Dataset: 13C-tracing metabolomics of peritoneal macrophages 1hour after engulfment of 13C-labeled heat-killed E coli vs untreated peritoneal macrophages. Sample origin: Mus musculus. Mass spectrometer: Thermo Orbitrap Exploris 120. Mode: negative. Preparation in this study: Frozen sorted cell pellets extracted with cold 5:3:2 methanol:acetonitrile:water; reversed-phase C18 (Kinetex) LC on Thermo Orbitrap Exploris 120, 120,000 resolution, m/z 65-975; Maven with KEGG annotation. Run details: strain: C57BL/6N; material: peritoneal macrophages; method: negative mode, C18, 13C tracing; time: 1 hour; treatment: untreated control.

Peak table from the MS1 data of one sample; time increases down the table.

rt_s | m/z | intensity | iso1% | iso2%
127 | 489.270 | 1.8e5 | - | -
127 | 517.302 | 1.4e5 | - | -
127 | 419.152 | 7.5e5 | 20 | 56
127 | 83.025 | 5.4e5 | - | -
127 | 367.161 | 5.1e5 | - | -
127 | 791.564 | 3.6e5 | - | -
127 | 371.066 | 2.7e5 | - | -
127 | 415.270 | 2.5e5 | - | -
127 | 438.253 | 2.0e5 | - | -
127 | 444.143 | 1.9e5 | - | -
127 | 425.291 | 1.9e5 | - | -
127 | 471.296 | 1.8e5 | - | -
127 | 413.166 | 1.7e5 | - | -
127 | 424.274 | 1.7e5 | - | -
127 | 367.168 | 1.6e5 | - | -
127 | 341.252 | 1.6e5 | - | -
127 | 384.177 | 1.6e5 | - | -
127 | 355.176 | 1.4e5 | - | -
127 | 527.286 | 1.3e5 | - | -
127 | 167.144 | 6.5e5 | - | -
127 | 565.396 | 3.5e5 | - | -
127 | 330.292 | 1.8e5 | - | -
127 | 501.398 | 1.7e5 | - | -
127 | 266.151 | 1.5e5 | - | -
127 | 775.549 | 1.1e5 | - | -
128 | 561.401 | 8.0e5 | 34 | -
128 | 243.160 | 5.0e5 | - | -
128 | 97.328 | 4.9e5 | - | -
128 | 367.249 | 3.4e5 | - | -
128 | 239.126 | 3.0e5 | - | -
128 | 631.516 | 2.8e5 | - | -
128 | 154.064 | 2.6e5 | - | -
128 | 763.592 | 2.4e5 | - | -
128 | 543.318 | 1.9e5 | - | -
128 | 843.595 | 1.8e5 | - | -
128 | 385.296 | 1.7e5 | - | -
128 | 545.264 | 1.6e5 | - | -
128 | 729.589 | 1.5e5 | - | -
128 | 213.113 | 1.5e5 | - | -
128 | 329.233 | 6.6e5 | - | -
128 | 253.181 | 4.6e5 | - | -
128 | 355.249 | 3.3e5 | - | -
128 | 375.277 | 3.0e5 | - | -
128 | 832.607 | 2.3e5 | - | -
128 | 513.344 | 2.1e5 | - | -
128 | 387.275 | 2.0e5 | - | -
128 | 289.087 | 1.6e5 | - | -
128 | 261.985 | 1.5e5 | - | -
128 | 390.294 | 1.4e5 | - | -
128 | 311.223 | 7.6e5 | 28 | -
128 | 521.397 | 1.8e5 | - | -
128 | 523.294 | 1.7e5 | - | -
128 | 677.449 | 1.6e5 | - | -
128 | 397.224 | 1.4e5 | - | -
128 | 194.082 | 3.9e5 | - | -
128 | 277.181 | 2.1e5 | - | -
128 | 118.016 | 1.6e5 | - | -
129 | 403.234 | 1.9e5 | - | -
129 | 365.206 | 1.5e5 | - | -
129 | 439.271 | 2.1e5 | - | -
129 | 399.312 | 1.8e5 | - | -
129 | 329.270 | 1.8e5 | - | -
129 | 727.548 | 1.5e5 | - | -
129 | 445.281 | 1.5e5 | - | -
129 | 285.135 | 1.4e5 | - | -
129 | 339.218 | 1.3e5 | - | -
129 | 253.145 | 7.6e5 | 21 | -
129 | 819.595 | 6.9e5 | - | -
129 | 866.592 | 3.4e5 | - | -
129 | 403.252 | 2.9e5 | - | -
129 | 327.254 | 2.3e5 | - | -
129 | 802.560 | 2.3e5 | - | -
129 | 536.407 | 2.0e5 | - | -
129 | 698.513 | 1.5e5 | - | -
129 | 341.270 | 1.4e5 | - | -
129 | 401.291 | 1.3e5 | - | -
129 | 241.145 | 1.2e5 | - | -
129 | 389.346 | 1.2e5 | - | -
129 | 790.561 | 6.3e5 | - | -
129 | 417.268 | 6.3e5 | 28 | -
129 | 309.207 | 2.2e5 | - | -
129 | 429.286 | 1.8e5 | - | -
130 | 412.171 | 2.4e5 | - | -
130 | 267.197 | 2.0e5 | - | -
130 | 725.470 | 1.8e5 | - | -
130 | 203.093 | 1.3e5 | - | -
130 | 794.547 | 1.2e5 | - | -
130 | 490.892 | 8.2e5 | - | -
130 | 316.908 | 6.2e5 | - | -
130 | 474.879 | 5.1e5 | - | -
130 | 486.898 | 5.1e5 | - | -
130 | 476.876 | 4.8e5 | - | -
130 | 366.168 | 4.6e5 | - | -
130 | 492.889 | 3.7e5 | - | -
130 | 320.902 | 3.3e5 | - | -
130 | 485.312 | 2.0e5 | - | -
130 | 466.848 | 1.9e5 | - | -
130 | 280.931 | 1.8e5 | - | -
130 | 740.524 | 1.6e5 | - | -
130 | 397.296 | 1.4e5 | - | -
130 | 112.052 | 1.2e5 | - | -
130 | 343.249 | 5.4e5 | - | -
130 | 323.223 | 2.9e5 | - | -
130 | 434.865 | 2.5e5 | - | -
130 | 273.207 | 2.1e5 | - | -
130 | 417.286 | 2.0e5 | - | -
130 | 493.867 | 2.0e5 | - | -
130 | 569.333 | 2.0e5 | - | -
130 | 499.328 | 1.4e5 | - | -
130 | 611.329 | 1.2e5 | - | -
131 | 378.250 | 4.6e5 | - | -
131 | 137.892 | 2.7e5 | - | -
131 | 612.404 | 2.5e5 | - | -
131 | 604.462 | 2.0e5 | - | -
131 | 637.417 | 2.0e5 | - | -
131 | 854.591 | 1.9e5 | - | -
131 | 487.292 | 1.8e5 | - | -
131 | 439.306 | 1.7e5 | - | -
131 | 549.365 | 1.6e5 | - | -
131 | 83.050 | 7.2e5 | - | -
131 | 404.293 | 6.3e5 | - | -
131 | 271.192 | 4.7e5 | - | -
131 | 593.391 | 3.0e5 | - | -
131 | 599.508 | 2.5e5 | - | -
131 | 303.181 | 2.3e5 | - | -
131 | 359.244 | 1.9e5 | - | -
131 | 354.203 | 1.8e5 | - | -
131 | 497.312 | 1.6e5 | - | -
131 | 844.608 | 7.9e5 | - | -
131 | 127.040 | 6.5e5 | - | -
131 | 299.223 | 5.1e5 | - | -
131 | 347.262 | 4.2e5 | - | -
131 | 665.449 | 3.5e5 | - | -
131 | 339.179 | 3.5e5 | - | -
131 | 369.265 | 3.3e5 | - | -
131 | 353.164 | 3.2e5 | - | -
131 | 65.275 | 3.0e5 | - | -
131 | 381.195 | 2.8e5 | - | -
131 | 731.569 | 2.7e5 | - | -
131 | 457.317 | 2.4e5 | - | -
131 | 778.560 | 2.2e5 | - | -
131 | 298.047 | 1.9e5 | - | -
131 | 852.611 | 1.7e5 | - | -
131 | 183.139 | 5.8e5 | - | -
131 | 352.202 | 4.9e5 | - | -
131 | 389.255 | 2.5e5 | - | -
131 | 779.591 | 2.2e5 | - | -
131 | 505.338 | 2.1e5 | - | -
131 | 623.347 | 2.0e5 | - | -
131 | 641.358 | 2.0e5 | - | -
131 | 814.559 | 1.7e5 | - | -
131 | 378.302 | 1.3e5 | - | -
131 | 461.312 | 1.1e5 | - | -
132 | 345.283 | 2.2e5 | - | -
132 | 457.211 | 2.0e5 | - | -
132 | 611.037 | 3.8e5 | - | -
132 | 869.610 | 2.7e5 | - | -
132 | 143.108 | 2.5e5 | - | -
132 | 513.435 | 1.8e5 | - | -
132 | 392.292 | 1.6e5 | - | -
132 | 457.281 | 1.3e5 | - | -
132 | 535.413 | 5.6e5 | - | -
132 | 378.294 | 3.6e5 | - | -
132 | 500.278 | 3.2e5 | - | -
132 | 353.270 | 3.0e5 | - | -
132 | 253.217 | 3.0e5 | - | -
132 | 390.329 | 2.4e5 | - | -
132 | 521.398 | 2.0e5 | - | -
132 | 654.360 | 1.7e5 | - | -
132 | 579.412 | 4.5e5 | - | -
132 | 821.567 | 1.8e5 | - | -
132 | 503.287 | 1.7e5 | - | -
132 | 173.118 | 1.6e5 | - | -
132 | 363.275 | 1.4e5 | - | -
133 | 645.531 | 5.5e5 | 48 | -
133 | 450.297 | 4.7e5 | - | -
133 | 241.217 | 4.5e5 | - | -
133 | 339.236 | 3.8e5 | - | -
133 | 313.181 | 3.7e5 | - | -
133 | 302.234 | 2.4e5 | - | -
133 | 597.368 | 2.3e5 | - | -
133 | 515.414 | 1.8e5 | - | -
133 | 66.010 | 1.5e5 | - | -
133 | 392.318 | 7.8e5 | - | -
133 | 426.187 | 6.4e5 | - | -
133 | 421.299 | 5.2e5 | - | -
133 | 427.182 | 4.2e5 | - | -
133 | 387.294 | 4.2e5 | - | -
133 | 817.580 | 4.1e5 | - | -
133 | 653.358 | 3.6e5 | - | -
133 | 579.358 | 3.4e5 | - | -
133 | 223.028 | 3.0e5 | - | -
133 | 537.311 | 2.6e5 | - | -
133 | 147.959 | 2.2e5 | - | -
133 | 677.449 | 2.2e5 | - | -
133 | 409.262 | 2.0e5 | - | -
133 | 203.092 | 1.8e5 | - | -
133 | 331.177 | 1.7e5 | - | -
133 | 557.333 | 1.3e5 | - | -
133 | 377.299 | 7.9e5 | - | -
133 | 509.261 | 4.1e5 | - | -
133 | 281.249 | 3.4e5 | - | -
133 | 418.344 | 2.9e5 | - | -
133 | 357.265 | 2.0e5 | - | -
133 | 417.322 | 1.7e5 | - | -
133 | 841.579 | 1.7e5 | - | -
133 | 93.824 | 1.3e5 | - | -
134 | 611.402 | 4.9e5 | - | -
134 | 451.291 | 3.6e5 | - | -
134 | 369.301 | 2.7e5 | - | -
134 | 363.185 | 2.5e5 | - | -
134 | 703.598 | 2.4e5 | - | -
134 | 427.306 | 2.2e5 | - | -
134 | 412.173 | 2.2e5 | - | -
134 | 739.512 | 1.8e5 | - | -
134 | 379.197 | 1.6e5 | - | -
134 | 221.082 | 1.6e5 | - | -
134 | 539.325 | 1.5e5 | - | -
134 | 343.267 | 6.4e5 | - | -
134 | 868.608 | 5.1e5 | - | -
134 | 845.611 | 4.3e5 | - | -
134 | 527.253 | 3.1e5 | - | -
134 | 536.406 | 2.6e5 | - | -
134 | 737.536 | 2.5e5 | - | -
134 | 239.165 | 2.3e5 | - | -
134 | 503.163 | 2.2e5 | - | -
134 | 307.205 | 2.0e5 | - | -
134 | 337.239 | 1.8e5 | - | -
134 | 91.305 | 1.1e5 | - | -
134 | 97.328 | 7.2e5 | - | -
134 | 391.290 | 5.7e5 | - | -
134 | 499.328 | 2.0e5 | - | -
134 | 466.310 | 2.0e5 | - | -
134 | 794.547 | 2.0e5 | - | -
134 | 287.223 | 1.9e5 | - | -
134 | 213.077 | 1.8e5 | - | -
134 | 415.234 | 1.5e5 | - | -
134 | 229.145 | 1.4e5 | - | -
134 | 215.056 | 1.1e5 | - | -
134 | 283.228 | 6.1e5 | - | -
134 | 842.592 | 3.6e5 | - | -
134 | 339.254 | 3.4e5 | - | -
134 | 804.612 | 3.3e5 | - | -
134 | 405.286 | 2.8e5 | - | -
134 | 353.207 | 2.2e5 | - | -
134 | 301.129 | 2.0e5 | - | -
134 | 97.579 | 1.7e5 | - | -
134 | 373.187 | 1.3e5 | - | -
134 | 183.103 | 1.3e5 | - | -
135 | 227.202 | 5.6e5 | - | -
135 | 454.274 | 5.3e5 | - | -
135 | 407.283 | 2.9e5 | - | -
135 | 242.176 | 1.9e5 | - | -
135 | 673.481 | 1.4e5 | - | -
135 | 776.581 | 1.2e5 | - | -
135 | 847.626 | 2.6e5 | - | -
135 | 688.581 | 2.5e5 | - | -
135 | 795.551 | 1.4e5 | - | -
135 | 403.138 | 1.1e5 | - | -
135 | 426.188 | 6.4e5 | - | -
135 | 535.403 | 6.1e5 | - | -
135 | 368.219 | 3.9e5 | - | -
135 | 399.275 | 3.5e5 | - | -
135 | 796.652 | 3.4e5 | 80 | 55
135 | 830.592 | 2.9e5 | - | -
135 | 842.981 | 2.7e5 | - | -
135 | 793.580 | 2.5e5 | - | -
135 | 261.985 | 1.8e5 | - | -
135 | 344.271 | 1.6e5 | - | -
135 | 778.595 | 1.3e5 | - | -
135 | 738.541 | 1.3e5 | - | -
135 | 764.524 | 7.4e5 | 55 | -
135 | 794.644 | 3.2e5 | - | -
135 | 459.327 | 2.9e5 | - | -
135 | 702.536 | 2.8e5 | - | -
135 | 814.559 | 2.3e5 | - | -
135 | 725.532 | 1.9e5 | - | -
135 | 841.579 | 1.6e5 | - | -
135 | 399.252 | 1.4e5 | - | -
136 | 786.529 | 7.3e5 | - | -
136 | 836.545 | 5.9e5 | 63 | -
136 | 846.623 | 5.0e5 | - | -
136 | 811.532 | 4.8e5 | - | -
136 | 429.333 | 4.4e5 | - | -
136 | 469.293 | 4.3e5 | - | -
136 | 599.508 | 3.4e5 | - | -
136 | 795.648 | 2.9e5 | - | -
136 | 134.047 | 2.9e5 | - | -
136 | 820.600 | 2.6e5 | - | -
136 | 792.577 | 6.1e5 | - | -
136 | 221.155 | 4.6e5 | - | -
136 | 687.579 | 4.5e5 | - | -
136 | 793.641 | 3.0e5 | - | -
136 | 547.422 | 2.6e5 | - | -
136 | 342.173 | 2.1e5 | - | -
136 | 343.212 | 2.1e5 | - | -
136 | 701.513 | 1.8e5 | - | -
136 | 843.518 | 1.7e5 | - | -
136 | 87.617 | 1.5e5 | - | -
136 | 73.029 | 1.4e5 | - | -
136 | 471.264 | 7.0e5 | - | -
136 | 197.155 | 6.1e5 | - | -
136 | 838.560 | 3.2e5 | 83 | -
136 | 799.661 | 2.6e5 | - | -
136 | 481.302 | 2.5e5 | - | -
136 | 672.497 | 2.2e5 | - | -
136 | 389.346 | 2.1e5 | - | -
136 | 641.572 | 1.4e5 | - | -
137 | 166.994 | 7.8e5 | - | -
137 | 726.545 | 6.9e5 | - | -
137 | 738.508 | 3.3e5 | - | -
137 | 698.513 | 3.3e5 | - | -
137 | 527.450 | 2.8e5 | - | -
137 | 792.637 | 2.6e5 | - | -
137 | 613.033 | 2.5e5 | - | -
137 | 397.296 | 2.4e5 | - | -
137 | 745.530 | 2.3e5 | - | -
137 | 295.228 | 2.1e5 | - | -
137 | 411.234 | 1.7e5 | - | -
137 | 211.170 | 1.3e5 | - | -
137 | 175.874 | 1.3e5 | - | -
137 | 457.317 | 1.2e5 | - | -
137 | 371.280 | 4.8e5 | - | -
137 | 79.957 | 4.3e5 | - | -
137 | 787.532 | 3.9e5 | - | -
137 | 355.249 | 2.0e5 | - | -
137 | 805.616 | 1.9e5 | - | -
137 | 764.543 | 1.7e5 | - | -
137 | 229.145 | 1.7e5 | - | -
137 | 389.340 | 2.7e5 | - | -
137 | 736.487 | 1.9e5 | - | -
137 | 187.134 | 1.7e5 | - | -
137 | 474.388 | 5.2e5 | - | -
137 | 355.285 | 5.0e5 | - | -
137 | 594.375 | 4.2e5 | - | -
137 | 813.548 | 3.6e5 | - | -
137 | 413.291 | 2.9e5 | - | -
137 | 528.273 | 2.4e5 | - | -
137 | 313.079 | 1.9e5 | - | -
137 | 267.144 | 1.7e5 | - | -
137 | 315.181 | 1.6e5 | - | -
138 | 724.529 | 3.2e5 | - | -
138 | 561.438 | 2.7e5 | - | -
138 | 217.108 | 2.0e5 | - | -
138 | 802.560 | 1.8e5 | - | -
138 | 136.893 | 1.3e5 | - | -
138 | 472.267 | 1.1e5 | - | -
138 | 233.155 | 5.4e5 | - | -
138 | 843.482 | 2.7e5 | - | -
138 | 739.511 | 1.7e5 | - | -
138 | 345.155 | 1.4e5 | - | -
138 | 812.545 | 8.3e5 | - | -
138 | 285.244 | 7.8e5 | - | -
138 | 469.283 | 7.5e5 | - | -
138 | 627.539 | 7.0e5 | 54 | -
138 | 491.359 | 5.6e5 | 30 | -
138 | 603.448 | 4.4e5 | 44 | -
138 | 424.274 | 3.2e5 | - | -
138 | 750.499 | 2.2e5 | - | -
138 | 389.265 | 1.8e5 | - | -
138 | 740.635 | 1.6e5 | - | -
138 | 590.267 | 1.5e5 | - | -
138 | 495.442 | 1.4e5 | - | -
138 | 321.211 | 1.4e5 | - | -
138 | 589.469 | 1.4e5 | - | -
138 | 425.292 | 1.2e5 | - | -
138 | 299.259 | 8.1e5 | - | -
138 | 744.555 | 6.8e5 | - | -
138 | 761.516 | 3.3e5 | - | -
138 | 84.009 | 2.3e5 | - | -
138 | 539.326 | 1.8e5 | - | -
138 | 772.529 | 1.7e5 | - | -
139 | 366.168 | 2.4e5 | - | -
139 | 275.054 | 2.2e5 | - | -
139 | 127.076 | 1.5e5 | - | -
139 | 357.192 | 1.3e5 | - | -
139 | 834.529 | 8.2e5 | 52 | -
139 | 505.375 | 7.6e5 | 44 | -
139 | 166.040 | 6.8e5 | - | -
139 | 744.527 | 6.6e5 | - | -
139 | 423.074 | 6.4e5 | - | -
139 | 149.010 | 5.0e5 | - | -
139 | 742.540 | 4.9e5 | - | -
139 | 723.517 | 4.7e5 | - | -
139 | 728.560 | 3.2e5 | - | -
139 | 749.495 | 2.7e5 | - | -
139 | 315.145 | 2.4e5 | - | -
139 | 279.164 | 2.0e5 | - | -
139 | 473.367 | 1.5e5 | - | -
139 | 465.308 | 7.6e5 | - | -
139 | 716.524 | 6.4e5 | 52 | -
139 | 425.071 | 2.9e5 | - | -
139 | 721.501 | 2.5e5 | - | -
139 | 714.508 | 2.0e5 | - | -
139 | 730.540 | 1.8e5 | - | -
139 | 699.516 | 1.5e5 | - | -
139 | 773.534 | 1.3e5 | - | -
140 | 116.931 | 4.1e5 | - | -
140 | 673.482 | 2.5e5 | - | -
140 | 329.161 | 1.6e5 | - | -
